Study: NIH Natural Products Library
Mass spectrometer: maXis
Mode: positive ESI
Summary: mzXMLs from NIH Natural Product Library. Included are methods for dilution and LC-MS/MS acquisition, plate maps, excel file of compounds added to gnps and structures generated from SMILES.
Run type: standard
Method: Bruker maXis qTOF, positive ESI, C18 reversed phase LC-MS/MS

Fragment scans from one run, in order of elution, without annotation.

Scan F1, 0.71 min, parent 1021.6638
{"msms": [[996.958, 31], [949.917, 16], [946.240, 16], [946.044, 14], [944.994, 44], [944.104, 31], [943.988, 100], [930.772, 21], [877.545, 5], [826.177, 5], [809.636, 5], [791.649, 19], [782.002, 21], [743.338, 24], [724.698, 42], [708.433, 5], [686.083, 34], [596.825, 19], [559.964, 23], [529.651, 9], [505.885, 34], [385.404, 41], [171.062, 28], [132.988, 44]]}

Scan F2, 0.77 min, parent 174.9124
{"msms": [[138.950, 58], [134.916, 39], [116.007, 66], [107.002, 100], [106.854, 44], [98.983, 11], [97.993, 41]]}

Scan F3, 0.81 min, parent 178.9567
{"msms": [[140.993, 13], [102.994, 41], [101.945, 40], [101.004, 100]]}

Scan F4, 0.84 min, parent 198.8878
{"msms": [[174.965, 26], [157.971, 52], [156.958, 35], [153.033, 19], [139.963, 29], [138.955, 100], [135.055, 39], [114.970, 53], [106.989, 32]]}

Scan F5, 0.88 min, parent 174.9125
{"msms": [[135.945, 39], [116.981, 46], [116.010, 100], [107.001, 52], [95.029, 49]]}

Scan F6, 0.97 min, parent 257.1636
{"msms": [[212.136, 34], [202.922, 26], [198.911, 44], [197.127, 60], [196.956, 37], [182.941, 41], [152.964, 38], [134.939, 46], [118.922, 27], [101.950, 100]]}

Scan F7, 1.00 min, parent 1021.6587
{"msms": [[949.327, 26], [946.012, 24], [944.953, 33], [943.980, 100], [880.701, 41], [879.585, 34], [767.763, 29], [728.001, 21], [675.747, 17], [665.953, 30], [594.775, 32], [577.702, 24], [517.794, 24], [454.310, 5], [410.920, 9], [406.767, 32], [365.856, 44], [337.032, 24], [171.062, 27]]}

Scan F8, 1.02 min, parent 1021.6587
{"msms": [[946.086, 26], [945.951, 36], [945.042, 40], [944.950, 100], [944.800, 26], [944.003, 33], [941.451, 45], [934.438, 5], [806.699, 33], [805.727, 37], [732.713, 26], [628.717, 31], [574.735, 15], [555.873, 31], [490.903, 36], [122.909, 58]]}

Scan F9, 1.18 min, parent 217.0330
{"msms": [[175.089, 39], [171.081, 47], [171.021, 29], [134.958, 100]]}

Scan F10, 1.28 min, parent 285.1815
{"msms": [[270.785, 76], [201.920, 55], [199.160, 43], [101.941, 100]]}

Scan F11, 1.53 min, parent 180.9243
{"msms": [[140.953, 81], [112.954, 77], [107.063, 90], [101.002, 71], [95.978, 100]]}

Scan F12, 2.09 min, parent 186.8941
{"msms": [[174.979, 46], [168.997, 31], [164.908, 43], [159.092, 44], [127.047, 60], [116.968, 39], [116.951, 35], [100.957, 100]]}

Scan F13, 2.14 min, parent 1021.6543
{"msms": [[946.063, 39], [945.023, 28], [944.980, 15], [944.001, 100], [943.964, 31], [942.803, 29], [938.359, 21], [873.059, 27], [738.875, 28], [732.698, 33], [703.695, 44], [682.850, 26], [632.617, 28], [629.922, 30], [581.786, 28], [483.261, 4], [288.793, 4], [132.993, 32]]}

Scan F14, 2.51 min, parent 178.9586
{"msms": [[159.519, 5], [149.007, 32], [114.951, 48], [101.005, 100]]}

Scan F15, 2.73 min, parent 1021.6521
{"msms": [[947.574, 19], [946.551, 13], [945.137, 28], [945.012, 41], [944.703, 18], [944.010, 37], [943.970, 100], [943.333, 38], [942.716, 24], [932.769, 27], [903.324, 30], [891.252, 16], [873.316, 14], [864.633, 40], [802.674, 17], [767.752, 36], [714.814, 28], [714.777, 49], [683.686, 24], [626.892, 54], [555.001, 48], [525.084, 6], [508.848, 21], [298.932, 43], [161.010, 44], [129.162, 6]]}

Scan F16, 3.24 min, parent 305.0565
{"msms": [[279.087, 29], [227.877, 71], [220.097, 90], [218.879, 44], [196.942, 69], [168.978, 65], [158.848, 10], [131.001, 100], [108.054, 65]]}

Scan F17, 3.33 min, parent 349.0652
{"msms": [[339.030, 55], [326.016, 79], [322.289, 9], [302.695, 100], [234.901, 42]]}

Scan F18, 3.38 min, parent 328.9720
{"msms": [[302.003, 16], [285.872, 19], [240.989, 18], [215.057, 12], [199.104, 4], [191.080, 19], [187.054, 16], [181.003, 16], [180.027, 19], [172.062, 22], [170.210, 15], [170.027, 29], [169.947, 20], [169.048, 17], [159.029, 21], [158.025, 100], [154.050, 54], [142.069, 18], [140.013, 13], [138.008, 19], [137.070, 15], [136.037, 16], [133.933, 15], [127.110, 18], [126.143, 5], [126.058, 16], [115.039, 17], [112.025, 15], [108.046, 42]]}

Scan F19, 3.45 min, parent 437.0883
{"msms": [[434.384, 74], [432.084, 63], [398.349, 46], [393.968, 67], [389.965, 59], [382.335, 70], [372.206, 35], [343.954, 65], [339.004, 61], [315.922, 100], [311.171, 67], [306.962, 100], [301.035, 98], [287.084, 59], [247.937, 83], [242.139, 80], [235.062, 76], [201.990, 80], [200.015, 87], [197.079, 70], [186.931, 46], [156.041, 83]]}

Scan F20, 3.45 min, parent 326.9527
{"msms": [[325.201, 24], [321.204, 53], [208.000, 42], [198.024, 100], [181.998, 42], [180.009, 38], [171.018, 46], [170.025, 99], [156.011, 35], [138.022, 11], [138.006, 41], [125.027, 53]]}

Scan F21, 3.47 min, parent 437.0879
{"msms": [[412.875, 73], [396.857, 59], [359.125, 10], [349.313, 92], [346.825, 20], [308.998, 78], [308.838, 78], [287.891, 100], [283.993, 96], [280.940, 14], [275.879, 59], [248.894, 69], [240.933, 73], [235.047, 78], [222.992, 86], [215.077, 16], [209.959, 82], [187.885, 65], [187.032, 61], [174.100, 94], [154.922, 61], [140.916, 88]]}

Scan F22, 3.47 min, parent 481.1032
{"msms": [[425.815, 85], [421.424, 79], [396.675, 77], [388.202, 60], [383.850, 47], [371.681, 75], [351.026, 87], [334.192, 26], [330.958, 91], [326.872, 57], [308.037, 36], [276.858, 74], [242.074, 100], [221.964, 55], [212.923, 32], [140.125, 70]]}

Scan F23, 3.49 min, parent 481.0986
{"msms": [[472.467, 38], [438.225, 51], [419.314, 49], [388.960, 50], [330.962, 72], [296.714, 29], [294.046, 44], [293.831, 51], [261.033, 100], [255.026, 7], [248.900, 40], [227.959, 15], [214.205, 15], [211.025, 40], [175.034, 76], [142.050, 62], [107.972, 53]]}

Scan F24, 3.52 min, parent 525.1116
{"msms": [[490.431, 82], [488.445, 84], [484.705, 88], [464.934, 41], [453.941, 53], [445.916, 94], [442.225, 59], [417.856, 100], [410.980, 24], [409.968, 29], [408.909, 43], [407.960, 61], [390.830, 67], [379.185, 82], [366.907, 71], [366.107, 61], [339.022, 69], [316.074, 76], [316.038, 88], [311.080, 67], [259.088, 71], [254.895, 74], [247.937, 84], [232.084, 78], [215.013, 74], [183.100, 96], [178.014, 88], [146.903, 65]]}

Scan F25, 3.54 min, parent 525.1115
{"msms": [[521.333, 73], [475.204, 89], [439.250, 61], [425.236, 52], [405.327, 80], [357.081, 64], [356.848, 61], [328.904, 43], [310.217, 93], [305.871, 77], [303.745, 100], [280.301, 11], [248.068, 59], [224.927, 100], [218.082, 66], [126.051, 75]]}

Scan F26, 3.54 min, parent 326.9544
{"msms": [[244.072, 27], [220.056, 63], [205.978, 5], [198.020, 48], [197.037, 26], [190.925, 27], [181.008, 40], [180.011, 69], [172.016, 35], [171.031, 37], [170.021, 100], [163.044, 36], [152.015, 61], [138.003, 43], [129.987, 55], [124.017, 40]]}

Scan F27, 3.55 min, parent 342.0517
{"msms": [[287.816, 24], [287.053, 20], [247.893, 33], [159.999, 30], [154.049, 24], [136.051, 28], [135.170, 9], [135.045, 100], [127.885, 26], [112.990, 14], [111.125, 32], [98.885, 31]]}

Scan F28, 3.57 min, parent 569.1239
{"msms": [[543.077, 37], [533.804, 67], [482.233, 36], [475.447, 47], [453.751, 54], [436.032, 44], [412.883, 47], [402.859, 31], [400.932, 74], [390.012, 46], [388.932, 60], [383.226, 57], [379.988, 66], [377.865, 100], [375.906, 46], [370.898, 51], [368.014, 46], [333.021, 59], [332.858, 20], [328.259, 37], [317.966, 56], [314.819, 50], [279.191, 40], [277.050, 57], [275.988, 36], [244.916, 71], [237.139, 61], [218.868, 60], [190.881, 40], [158.966, 36], [137.926, 36], [114.093, 64], [114.054, 61]]}

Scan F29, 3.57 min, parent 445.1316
{"msms": [[414.045, 20], [413.292, 15], [411.340, 33], [411.166, 22], [385.912, 73], [330.925, 55], [323.237, 25], [308.205, 43], [291.852, 100], [226.938, 55], [224.931, 53], [214.984, 58], [188.964, 67], [135.004, 75], [116.961, 77], [107.967, 72]]}

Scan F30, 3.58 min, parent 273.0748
{"msms": [[271.142, 54], [254.251, 30], [234.940, 46], [198.936, 100], [191.941, 41], [177.006, 48], [168.932, 38], [148.027, 18], [144.037, 29], [127.056, 38], [124.001, 46], [118.976, 63]]}

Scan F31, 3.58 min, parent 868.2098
{"msms": [[850.453, 47], [847.681, 47], [694.994, 100], [674.718, 70], [672.962, 32], [647.815, 49], [624.782, 72], [594.746, 96], [592.234, 94], [575.752, 51], [517.990, 68], [509.819, 79], [487.052, 66], [478.825, 62], [450.201, 70], [446.025, 64], [444.014, 60], [365.909, 55], [363.959, 94], [267.129, 83], [135.004, 91], [107.965, 91]]}

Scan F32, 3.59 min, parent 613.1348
{"msms": [[587.232, 10], [544.841, 54], [535.797, 60], [534.250, 69], [493.367, 75], [492.187, 48], [462.025, 56], [460.777, 40], [423.813, 69], [407.137, 48], [368.362, 54], [365.841, 10], [307.266, 65], [297.863, 100], [276.080, 90], [246.070, 67], [235.026, 21], [155.056, 81], [134.925, 83]]}

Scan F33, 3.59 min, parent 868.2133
{"msms": [[863.820, 65], [823.239, 48], [791.722, 73], [780.962, 35], [734.897, 56], [722.460, 46], [698.856, 48], [679.151, 52], [659.717, 35], [636.949, 48], [626.738, 56], [620.903, 54], [596.655, 10], [572.119, 100], [555.930, 37], [548.960, 42], [516.822, 65], [508.566, 50], [487.997, 54], [423.870, 96], [394.842, 98], [388.245, 75], [378.093, 50], [372.979, 50], [372.875, 56], [330.907, 69], [276.874, 63], [267.061, 44], [187.037, 54]]}

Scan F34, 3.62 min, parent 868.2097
{"msms": [[866.495, 71], [865.253, 59], [829.887, 8], [821.315, 36], [795.674, 22], [784.218, 86], [761.731, 39], [723.016, 49], [707.469, 36], [678.539, 51], [650.913, 32], [639.332, 76], [638.084, 27], [636.145, 59], [635.894, 51], [633.658, 41], [633.137, 46], [619.717, 75], [605.800, 49], [589.100, 78], [588.921, 8], [556.249, 32], [550.841, 53], [548.885, 24], [535.175, 78], [436.951, 59], [366.827, 80], [364.160, 56], [339.074, 63], [327.235, 75], [275.905, 27], [185.036, 100], [172.066, 85], [123.941, 90]]}

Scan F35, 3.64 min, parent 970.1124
{"msms": [[967.553, 47], [895.436, 44], [893.452, 87], [892.476, 62], [891.472, 44], [877.455, 71], [838.441, 58], [815.138, 51], [807.044, 65], [802.737, 55], [761.781, 69], [746.592, 60], [734.185, 78], [732.740, 64], [669.841, 42], [662.813, 55], [662.754, 49], [648.128, 42], [647.257, 76], [643.137, 78], [628.738, 55], [612.944, 40], [592.825, 55], [564.910, 45], [526.919, 53], [498.366, 85], [484.228, 76], [472.319, 62], [470.258, 58], [438.291, 95], [420.288, 64], [413.267, 100], [391.854, 71], [174.092, 82], [147.096, 38], [123.937, 78]]}

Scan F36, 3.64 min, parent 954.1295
{"msms": [[952.470, 53], [948.855, 68], [923.838, 47], [802.663, 36], [787.806, 79], [777.029, 70], [733.980, 62], [725.829, 30], [724.628, 45], [705.887, 53], [702.881, 42], [694.852, 9], [693.919, 60], [662.762, 62], [638.799, 81], [636.823, 23], [618.075, 68], [603.710, 49], [600.077, 55], [589.796, 81], [586.398, 62], [503.274, 68], [388.288, 75], [283.206, 53], [236.282, 9], [174.127, 55], [164.073, 100], [132.988, 58], [125.091, 9]]}

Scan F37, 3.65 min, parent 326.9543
{"msms": [[296.888, 29], [282.182, 41], [263.043, 27], [260.917, 47], [248.950, 21], [233.974, 37], [233.269, 41], [227.883, 29], [220.047, 30], [199.976, 33], [198.016, 32], [180.012, 80], [177.969, 28], [172.027, 43], [170.028, 100], [165.212, 39], [156.013, 33], [152.014, 37], [137.999, 34], [129.937, 53], [121.993, 41], [111.984, 34], [110.001, 14], [107.976, 10]]}

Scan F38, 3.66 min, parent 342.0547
{"msms": [[295.204, 13], [224.805, 7], [207.108, 4], [206.121, 9], [193.127, 9], [170.028, 12], [162.093, 10], [158.939, 13], [158.072, 11], [137.913, 5], [137.056, 13], [136.050, 13], [135.970, 6], [135.173, 5], [135.043, 100], [131.962, 12], [131.051, 4], [114.059, 14]]}

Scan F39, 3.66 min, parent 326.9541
{"msms": [[291.033, 10], [248.929, 6], [238.902, 8], [237.069, 3], [235.057, 9], [199.023, 6], [198.022, 21], [195.980, 11], [188.122, 9], [182.010, 9], [181.013, 10], [180.011, 68], [172.015, 7], [171.026, 7], [170.027, 100], [169.846, 12], [167.028, 6], [158.022, 10], [157.015, 10], [156.012, 17], [152.019, 27], [147.097, 11], [145.189, 11], [138.000, 25], [135.048, 14], [127.982, 6], [126.042, 7], [126.018, 9], [125.998, 7], [124.025, 7], [111.985, 10], [108.040, 9]]}

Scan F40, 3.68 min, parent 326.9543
{"msms": [[304.912, 9], [254.905, 8], [239.998, 8], [237.072, 9], [235.053, 6], [229.084, 8], [198.023, 19], [183.198, 10], [181.068, 7], [181.017, 8], [180.015, 27], [178.025, 6], [172.022, 9], [171.029, 12], [170.029, 100], [167.051, 7], [158.014, 10], [157.010, 7], [156.009, 16], [154.037, 8], [153.020, 6], [152.018, 33], [149.019, 7], [139.006, 16], [138.000, 16], [136.989, 7], [136.063, 8], [135.048, 8], [131.083, 9], [126.042, 7], [124.023, 8], [123.108, 9], [119.842, 6], [114.037, 6], [111.983, 10], [101.003, 8]]}
